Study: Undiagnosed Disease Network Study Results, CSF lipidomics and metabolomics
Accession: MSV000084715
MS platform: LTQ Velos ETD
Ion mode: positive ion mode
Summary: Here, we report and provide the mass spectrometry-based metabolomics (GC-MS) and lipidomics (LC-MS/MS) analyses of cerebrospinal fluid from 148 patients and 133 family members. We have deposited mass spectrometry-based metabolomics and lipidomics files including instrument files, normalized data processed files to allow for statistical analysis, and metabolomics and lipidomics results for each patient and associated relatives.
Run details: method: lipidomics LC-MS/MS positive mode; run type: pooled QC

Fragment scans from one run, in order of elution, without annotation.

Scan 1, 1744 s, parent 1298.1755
|m/z|Abundance|
|---|---|
|328.9196|68|
|638.7210|93|
|647.3492|63|
|660.0389|63|
|672.8163|58|
|673.8016|84|
|898.3544|73|
|946.1362|61|
|994.2181|55|
|1046.0951|83|
|1047.3755|53|
|1090.0431|53|
|1148.0245|86|
|1217.7233|60|
|1238.0496|63|
|1249.2935|136|
|1253.1510|52|
|1269.1210|51|
|1275.6735|88|
|1279.0704|470|
|1280.2162|145|
|1281.1770|282|
|1282.2932|198|
|1298.1658|10000|

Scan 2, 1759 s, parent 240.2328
|m/z|Abundance|
|---|---|
|83.0614|327|
|100.1207|9880|
|114.1411|298|
|123.0694|1060|
|124.0302|469|
|141.0938|2824|
|142.1790|497|
|155.1716|905|
|158.0656|221|
|164.1412|2454|
|168.1347|777|
|169.1969|570|
|180.1012|3835|
|181.1398|10000|
|182.2001|1931|
|183.1229|1158|
|194.1986|343|
|195.0927|206|
|196.2114|214|
|198.1772|621|
|207.2641|257|
|208.1795|332|
|222.1604|1284|
|223.1803|2329|

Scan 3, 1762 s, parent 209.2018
|m/z|Abundance|
|---|---|
|125.1692|805|
|126.1594|773|
|139.0826|8045|
|149.0030|8235|
|152.2003|10000|
|153.1962|3057|
|167.0360|4655|
|191.1630|7152|
|192.2236|7780|

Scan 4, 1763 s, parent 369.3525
|m/z|Abundance|
|---|---|
|109.0851|456|
|121.0922|579|
|123.1377|504|
|135.0975|2876|
|147.1077|2131|
|149.1352|1719|
|161.1357|3132|
|163.1437|947|
|175.1351|1951|
|177.1615|442|
|179.2309|737|
|189.1736|2094|
|191.1567|481|
|193.1865|536|
|201.1611|592|
|203.1768|2025|
|205.2560|1014|
|215.1728|1555|
|217.1749|1077|
|219.1731|1268|
|229.1911|1530|
|233.2033|2839|
|243.1777|4243|
|245.2585|720|
|247.2277|786|
|257.2147|2424|
|259.2267|2347|
|271.3218|555|
|273.2226|1821|
|285.1790|731|
|287.2391|2834|
|299.2502|562|
|309.1261|532|
|313.3259|1047|
|351.1761|619|
|369.3479|10000|

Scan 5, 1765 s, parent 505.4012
|m/z|Abundance|
|---|---|
|253.1052|578|
|299.0616|276|
|343.1180|384|
|361.3834|374|
|366.2616|270|
|370.9305|258|
|375.2785|494|
|389.2093|329|
|392.9579|243|
|399.1324|371|
|403.2743|245|
|407.2683|385|
|420.4638|1306|
|421.2601|739|
|423.0937|703|
|428.3683|427|
|429.3901|273|
|431.3858|393|
|443.1835|441|
|445.2228|1320|
|446.1887|310|
|447.2471|2629|
|448.0725|581|
|449.2985|378|
|450.0697|269|
|461.3542|341|
|464.3566|273|
|469.2429|283|
|473.1246|294|
|475.2304|338|
|477.3838|257|
|486.1469|354|
|487.4525|2311|
|488.4008|2278|
|496.9808|1575|
|505.3976|10000|

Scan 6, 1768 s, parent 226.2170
|m/z|Abundance|
|---|---|
|69.0158|102|
|100.1282|3086|
|127.1448|175|
|136.1559|96|
|140.1419|276|
|141.1126|1884|
|152.1756|106|
|165.1560|186|
|166.0965|3586|
|167.1939|2493|
|168.1758|698|
|209.2489|440|
|226.2188|10000|

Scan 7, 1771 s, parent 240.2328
|m/z|Abundance|
|---|---|
|72.0954|345|
|100.1379|9698|
|123.0977|1170|
|124.1267|416|
|141.0983|2389|
|142.1722|579|
|154.1439|1162|
|155.1940|1118|
|164.1728|2501|
|179.2009|958|
|180.1403|6049|
|181.1703|10000|
|198.2516|865|
|207.1411|330|
|223.2503|1690|

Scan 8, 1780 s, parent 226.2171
|m/z|Abundance|
|---|---|
|86.1016|8016|
|100.0943|9804|
|123.1245|1598|
|126.1339|605|
|141.1679|4044|
|143.1367|274|
|150.1919|1625|
|152.1800|390|
|166.0534|10000|
|167.1389|7585|
|180.2217|695|
|184.2051|890|
|185.1180|203|
|208.1960|1767|
|209.2302|1501|

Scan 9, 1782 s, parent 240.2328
|m/z|Abundance|
|---|---|
|100.1180|2009|
|152.1278|54|
|155.0970|156|
|164.2083|361|
|168.1690|110|
|169.2052|148|
|180.1196|988|
|181.1509|1980|
|183.1514|126|
|194.1691|87|
|198.0996|106|
|222.1847|404|
|223.2735|331|
|240.2307|10000|

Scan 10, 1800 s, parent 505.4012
|m/z|Abundance|
|---|---|
|235.1136|1562|
|252.9776|2193|
|271.0209|786|
|277.1371|847|
|329.2828|1273|
|355.3789|1327|
|356.1199|816|
|357.2971|837|
|361.1405|3019|
|370.0849|834|
|371.2775|870|
|373.2659|899|
|387.1446|1628|
|390.1620|1525|
|393.1282|1368|
|400.4740|1408|
|403.2171|954|
|405.1665|1432|
|417.2285|992|
|418.9775|978|
|420.1962|3029|
|421.1022|2088|
|423.2239|1442|
|429.4734|1705|
|431.1907|1599|
|443.4278|1391|
|445.1738|6527|
|446.1035|1399|
|447.1877|6570|
|455.4483|844|
|463.2486|1144|
|464.2996|1040|
|487.3005|10000|
|488.3038|7879|
|496.8710|9894|
|497.5096|4111|

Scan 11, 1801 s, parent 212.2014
|m/z|Abundance|
|---|---|
|72.1059|3623|
|100.1143|3628|
|100.9864|110|
|111.0589|215|
|112.1374|119|
|113.1028|138|
|123.1582|845|
|124.1521|250|
|126.1424|354|
|141.1790|3384|
|142.1002|351|
|152.1537|2629|
|153.1293|1902|
|155.1734|446|
|165.2052|76|
|166.1329|212|
|167.0992|143|
|170.2017|442|
|171.1551|178|
|177.1531|73|
|178.1877|85|
|179.2033|294|
|194.0415|1399|
|195.1869|856|
|212.1984|10000|

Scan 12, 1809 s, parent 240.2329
|m/z|Abundance|
|---|---|
|100.0837|9747|
|124.1469|275|
|141.1075|2848|
|143.1750|322|
|155.1635|600|
|164.1942|2526|
|169.1190|705|
|180.1357|5747|
|181.1561|10000|
|182.1315|1755|
|183.2259|823|
|194.1570|767|
|198.2112|449|
|222.2254|1742|
|223.2401|2590|

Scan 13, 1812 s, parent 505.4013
|m/z|Abundance|
|---|---|
|226.9958|220|
|241.0849|249|
|253.1577|312|
|269.1126|280|
|283.0027|328|
|311.2896|256|
|345.2863|257|
|355.2126|557|
|356.0313|228|
|359.2434|275|
|373.2386|366|
|375.2974|228|
|389.2492|233|
|403.7590|334|
|417.3447|333|
|419.8972|682|
|421.0735|1019|
|423.1262|454|
|428.2446|349|
|429.2092|231|
|431.2809|449|
|437.0085|232|
|445.2230|2225|
|446.3279|734|
|447.2467|1234|
|448.2763|371|
|461.5123|273|
|463.2122|369|
|464.2028|428|
|469.2464|450|
|470.3257|241|
|487.3045|2113|
|488.3963|1793|
|496.8203|2339|
|497.5294|1129|
|505.3998|10000|

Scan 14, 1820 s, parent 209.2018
|m/z|Abundance|
|---|---|
|100.1047|1494|
|139.1412|3265|
|149.1014|4070|
|152.1404|7368|
|153.1121|1964|
|167.1465|3293|
|182.2226|10000|
|191.1240|6136|

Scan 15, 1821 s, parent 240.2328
|m/z|Abundance|
|---|---|
|72.0992|400|
|86.1229|1875|
|100.1006|8864|
|114.1408|245|
|124.1593|261|
|136.1530|257|
|140.1006|516|
|141.1623|2723|
|150.0988|302|
|154.1299|1300|
|164.1659|2057|
|169.1990|727|
|179.0693|437|
|180.1711|5379|
|181.2021|10000|
|182.1917|1465|
|183.1688|493|
|194.2436|1084|
|222.1263|1664|
|223.2052|2057|

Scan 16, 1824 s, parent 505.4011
|m/z|Abundance|
|---|---|
|179.1383|1053|
|268.1939|974|
|291.1018|1274|
|297.8525|1091|
|327.1451|857|
|329.3168|1188|
|355.1667|1214|
|356.0352|1307|
|361.3470|844|
|371.3082|838|
|375.0761|893|
|377.2340|740|
|385.0668|1278|
|387.3151|1085|
|389.0034|1177|
|396.3098|1145|
|405.2023|937|
|415.2776|744|
|417.3443|1114|
|420.2048|1354|
|421.1291|2131|
|422.8855|765|
|428.2993|900|
|431.0197|974|
|443.4011|1066|
|445.1814|5709|
|446.3290|1436|
|447.2126|3581|
|448.0512|2896|
|461.1030|771|
|462.2580|1533|
|463.1525|770|
|487.2715|8519|
|488.2171|5744|
|496.7999|10000|
|497.5388|3519|

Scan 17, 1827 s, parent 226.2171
|m/z|Abundance|
|---|---|
|72.0571|923|
|86.1118|6836|
|123.1135|1231|
|141.1419|3910|
|150.1377|1790|
|154.1428|250|
|165.1510|334|
|166.1410|10000|
|167.1893|5697|
|185.1285|377|
|208.1166|1424|
|209.2147|1101|

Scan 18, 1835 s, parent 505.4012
|m/z|Abundance|
|---|---|
|237.0835|945|
|253.1081|1495|
|269.2132|699|
|276.1673|1028|
|307.2888|964|
|329.3286|876|
|355.1486|1059|
|361.0103|860|
|363.2875|1318|
|369.3704|766|
|370.8596|769|
|377.1876|721|
|385.3188|1009|
|387.1928|1441|
|391.3636|1013|
|393.2222|1099|
|411.4331|738|
|420.3968|785|
|421.1505|2080|
|423.0817|1791|
|427.2644|807|
|429.4109|744|
|442.2442|718|
|445.2568|5421|
|446.1452|1526|
|447.1535|6489|
|448.2321|1925|
|461.2581|1365|
|463.4661|1379|
|469.3964|1359|
|470.2380|748|
|473.4225|934|
|487.3042|10000|
|488.3507|9157|
|496.7397|9531|
|497.5821|6354|

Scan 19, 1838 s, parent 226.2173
|m/z|Abundance|
|---|---|
|86.1219|5525|
|100.1316|6453|
|122.1274|214|
|136.0529|226|
|141.1670|3391|
|150.1531|1428|
|155.1702|436|
|166.1187|10000|
|167.1233|5827|
|168.1678|1905|
|169.1313|756|
|184.1576|667|
|208.2486|1188|
|209.2459|773|

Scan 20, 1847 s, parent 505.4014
|m/z|Abundance|
|---|---|
|224.9397|499|
|227.1287|539|
|253.1166|863|
|259.1594|641|
|289.1620|544|
|311.2004|654|
|313.3880|509|
|317.2395|523|
|351.1126|825|
|379.2149|920|
|384.2400|842|
|387.1464|1211|
|389.0304|604|
|399.8844|535|
|403.2968|501|
|411.3112|515|
|417.3172|2313|
|421.0654|1997|
|423.0101|788|
|427.2867|842|
|428.2068|1156|
|431.1255|747|
|438.0553|526|
|445.1621|4684|
|446.1924|1153|
|447.0533|3911|
|447.7964|547|
|448.4049|721|
|459.3910|588|
|460.9285|1122|
|463.2915|1186|
|469.3771|1183|
|487.3773|7418|
|488.2970|4397|
|496.9230|10000|
|497.5899|1758|

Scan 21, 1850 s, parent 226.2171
|m/z|Abundance|
|---|---|
|69.0844|230|
|86.1108|6217|
|100.1145|6957|
|123.1089|1175|
|127.1427|279|
|128.1375|261|
|140.1020|486|
|141.0792|3481|
|150.1715|1679|
|155.1960|484|
|165.1373|503|
|166.1100|10000|
|167.1366|5370|
|169.1307|639|
|180.1154|298|
|184.2143|824|
|185.0904|253|
|208.1721|1480|
|209.1583|482|

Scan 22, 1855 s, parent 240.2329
|m/z|Abundance|
|---|---|
|100.1251|9473|
|113.9634|247|
|123.1589|1075|
|136.0625|838|
|138.0729|294|
|140.1765|381|
|141.0891|2602|
|149.9810|267|
|164.1522|2427|
|168.2078|619|
|169.1630|765|
|179.0969|370|
|180.1019|5451|
|181.1957|10000|
|183.2310|846|
|194.1962|450|
|198.2512|798|
|222.1785|1628|
|223.2538|1773|

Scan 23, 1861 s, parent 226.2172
|m/z|Abundance|
|---|---|
|100.0980|9069|
|100.8911|211|
|126.1396|345|
|138.0047|295|
|140.1485|524|
|141.1323|3943|
|143.1761|299|
|150.1439|1603|
|155.2007|401|
|165.1342|549|
|166.1044|10000|
|167.1450|6093|
|168.1843|2393|
|169.1945|902|
|180.1183|375|
|185.0508|243|
|208.1740|1835|
|209.2263|838|

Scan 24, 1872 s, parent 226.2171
|m/z|Abundance|
|---|---|
|86.1007|6208|
|100.1235|6381|
|122.0592|320|
|126.1626|480|
|136.1405|208|
|141.0979|3643|
|150.0793|1498|
|154.1725|303|
|165.1130|333|
|166.0839|10000|
|167.1655|5477|
|168.1632|1636|
|169.2153|686|
|184.2139|363|
|208.1671|1183|
|209.2345|1231|

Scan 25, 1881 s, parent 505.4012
|m/z|Abundance|
|---|---|
|227.0793|688|
|252.9618|880|
|265.2319|508|
|278.1771|517|
|283.3076|540|
|329.3790|1105|
|330.2870|846|
|335.3091|628|
|347.2621|595|
|355.1110|954|
|356.0077|573|
|363.1447|522|
|375.4232|765|
|387.3454|731|
|389.1863|732|
|390.2191|633|
|399.2944|742|
|411.2236|665|
|417.2214|1374|
|418.4128|576|
|420.0721|1893|
|421.1668|1277|
|423.1571|582|
|431.3188|564|
|437.3954|549|
|445.1630|5869|
|446.2304|776|
|447.2339|2965|
|448.1582|1190|
|461.4613|584|
|463.2610|674|
|469.3454|968|
|487.3969|6053|
|488.4443|4499|
|497.0476|10000|
|499.9240|1266|

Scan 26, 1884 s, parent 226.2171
|m/z|Abundance|
|---|---|
|72.0966|373|
|86.1054|6034|
|100.0908|6882|
|123.1322|1134|
|124.1246|237|
|127.1341|413|
|140.1801|691|
|141.1123|4469|
|150.1875|2106|
|166.1061|10000|
|167.1523|5785|
|168.1429|1563|
|184.0780|679|
|184.9854|324|
|208.1130|1378|
|209.1895|970|

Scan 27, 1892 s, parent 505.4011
|m/z|Abundance|
|---|---|
|100.0991|879|
|253.0021|652|
|261.2071|721|
|271.0837|885|
|277.1873|601|
|289.2870|629|
|335.2336|612|
|361.2664|803|
|363.1100|736|
|375.3743|636|
|377.2653|820|
|379.8409|932|
|387.2851|860|
|405.3230|1058|
|411.0943|621|
|417.3128|1494|
|419.9403|1807|
|420.9636|3342|
|423.1276|661|
|424.2460|593|
|429.2681|1161|
|431.1928|1061|
|433.4578|753|
|443.4381|1124|
|445.2439|5255|
|446.0413|1171|
|447.2457|5902|
|448.1496|1009|
|461.2964|717|
|464.1852|1574|
|471.0485|712|
|477.4619|767|
|487.2657|8797|
|488.3704|5091|
|496.8036|10000|
|497.4604|3779|

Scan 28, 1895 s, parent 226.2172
|m/z|Abundance|
|---|---|
|86.0789|6773|
|100.1092|6784|
|123.1066|1165|
|126.1271|345|
|127.1038|261|
|140.1496|536|
|141.0952|2846|
|150.1648|1502|
|152.0986|211|
|155.1469|248|
|165.0883|685|
|166.0656|10000|
|167.1301|5052|
|169.0964|950|
|180.1979|230|
|184.2031|705|
|185.1529|259|
|208.1794|1027|
|209.1963|1210|

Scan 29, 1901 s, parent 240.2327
|m/z|Abundance|
|---|---|
|123.1310|1012|
|124.1555|312|
|141.1106|3096|
|154.1255|1893|
|155.1546|890|
|164.1945|2015|
|166.1380|369|
|168.2029|706|
|172.1697|261|
|179.1263|410|
|180.0663|7155|
|181.1530|10000|
|183.2220|831|
|194.2280|542|
|198.2211|441|
|222.1174|1776|
|223.1707|2361|

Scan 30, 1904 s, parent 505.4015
|m/z|Abundance|
|---|---|
|253.1072|779|
|293.2411|531|
|315.1883|485|
|319.1925|575|
|321.2011|550|
|333.3292|901|
|355.0507|619|
|359.2943|478|
|361.9437|747|
|375.3308|606|
|379.0923|479|
|387.2514|1154|
|392.8763|470|
|399.2350|731|
|401.1391|960|
|405.2921|802|
|411.3659|554|
|417.3053|1014|
|420.1190|1412|
|421.0917|1569|
|431.1574|769|
|433.4850|551|
|445.1959|4729|
|447.0764|5897|
|448.1597|1179|
|459.2681|884|
|461.3060|568|
|463.1281|429|
|464.2645|558|
|467.2355|622|
|469.1433|666|
|475.2142|467|
|486.5686|625|
|487.3782|4158|
|488.3212|4158|
|496.9729|10000|

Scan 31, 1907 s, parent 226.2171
|m/z|Abundance|
|---|---|
|100.1303|6580|
|111.0007|228|
|123.0636|873|
|126.1576|213|
|136.1710|243|
|141.1561|3696|
|150.1473|1078|
|155.1116|581|
|165.1122|610|
|166.0893|10000|
|167.1314|5029|
|168.1514|1532|
|169.1930|392|
|180.1099|315|
|184.2393|980|
|209.2497|877|

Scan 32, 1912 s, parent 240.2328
|m/z|Abundance|
|---|---|
|100.1053|10000|
|123.1101|1382|
|124.1357|457|
|136.1460|447|
|138.0645|436|
|141.1624|3250|
|154.1866|1306|
|164.1233|2246|
|168.1852|740|
|178.1960|294|
|179.0983|363|
|180.1654|7159|
|181.1493|9758|
|182.1343|1626|
|183.2197|821|
|194.1385|768|
|198.2527|1069|
|208.2282|323|
|223.1682|2644|

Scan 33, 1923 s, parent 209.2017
|m/z|Abundance|
|---|---|
|69.0641|437|
|100.1286|1913|
|124.1291|2789|
|139.1814|2910|
|149.0402|7208|
|152.1484|6430|
|153.1925|1905|
|166.2118|954|
|167.0628|2560|
|182.2334|10000|
|191.0767|7302|

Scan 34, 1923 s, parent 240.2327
|m/z|Abundance|
|---|---|
|100.1334|8200|
|124.1208|229|
|136.1626|505|
|142.1212|414|
|150.1245|257|
|164.1960|2862|
|179.1510|390|
|180.1346|6108|
|181.2053|10000|
|194.1624|496|
|222.1629|1205|
|223.2276|2219|

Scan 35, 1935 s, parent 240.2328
|m/z|Abundance|
|---|---|
|86.0977|1388|
|100.0931|10000|
|123.0633|1069|
|124.0228|305|
|136.1630|884|
|140.1562|446|
|141.1808|2664|
|142.1845|705|
|152.1747|291|
|154.1258|1514|
|155.1342|397|
|164.2062|1764|
|169.2067|459|
|179.0891|302|
|180.0898|5894|
|181.1645|8681|
|182.1567|1541|
|194.1934|458|
|198.2043|1264|
|207.2246|221|
|222.1293|1069|
|223.1936|2328|

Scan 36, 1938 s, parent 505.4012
|m/z|Abundance|
|---|---|
|269.0986|751|
|283.1400|1131|
|319.2248|840|
|323.1010|509|
|329.1627|783|
|352.4027|644|
|356.0129|794|
|363.1937|535|
|373.0762|554|
|375.1801|1065|
|387.3508|770|
|393.0289|611|
|393.7088|763|
|411.3202|693|
|417.0639|803|
|421.3064|2015|
|423.0375|971|
|428.4678|1321|
|431.1304|2156|
|444.2815|949|
|445.1866|4805|
|446.3212|2737|
|447.2206|4156|
|448.1858|1213|
|449.4205|784|
|451.3032|568|
|460.2619|854|
|463.2857|789|
|465.0396|506|
|469.3368|1654|
|470.2155|1386|
|486.7011|979|
|487.3394|6556|
|488.3096|5033|
|489.5878|845|
|497.0897|10000|

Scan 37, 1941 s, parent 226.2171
|m/z|Abundance|
|---|---|
|100.0508|6644|
|123.0946|1093|
|126.1526|380|
|127.1649|484|
|140.1722|501|
|141.1163|3566|
|150.1192|1191|
|154.1265|232|
|165.1453|668|
|166.0985|10000|
|167.1826|5889|
|168.1825|2050|
|169.2025|645|
|180.2054|215|
|184.1194|653|
|184.9667|208|
|208.1458|1641|
|209.1912|916|

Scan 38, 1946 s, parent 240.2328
|m/z|Abundance|
|---|---|
|72.0408|611|
|86.1021|1419|
|100.1010|9299|
|123.1633|519|
|134.0981|306|
|136.1190|363|
|137.1756|261|
|138.1673|275|
|140.0886|334|
|141.1180|3164|
|154.1139|1775|
|155.1592|922|
|164.2024|2605|
|168.2137|415|
|169.1661|784|
|180.1219|4867|
|181.1533|10000|
|182.1313|1979|
|183.1676|513|
|194.2395|478|
|198.1501|770|
|222.1832|1578|
|223.2336|2441|

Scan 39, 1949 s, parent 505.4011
|m/z|Abundance|
|---|---|
|253.2676|495|
|273.2667|256|
|283.0965|193|
|295.1061|195|
|301.2249|187|
|327.2817|270|
|353.0897|181|
|355.1013|291|
|356.1881|248|
|363.3283|214|
|365.2658|184|
|366.0864|234|
|374.9365|242|
|387.3420|203|
|391.3295|194|
|403.3148|347|
|413.3954|214|
|417.4467|449|
|419.9557|764|
|421.0739|796|
|423.1434|292|
|429.4179|234|
|431.2329|263|
|437.2977|282|
|445.2669|1393|
|446.3988|519|
|447.2667|1414|
|449.0919|224|
|459.3354|215|
|461.3426|595|
|469.3471|444|
|470.1976|451|
|487.4454|2175|
|488.4438|1312|
|497.0463|3921|
|505.4035|10000|

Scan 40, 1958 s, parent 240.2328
|m/z|Abundance|
|---|---|
|123.1339|982|
|124.0633|341|
|136.1352|398|
|140.1547|582|
|141.1443|3183|
|142.1236|370|
|164.1896|2476|
|166.1937|301|
|180.1396|5914|
|181.2046|10000|
|182.2298|1732|
|183.2336|883|
|194.1606|533|
|196.2274|311|
|198.1934|912|
|222.2661|1342|
|223.1837|2107|
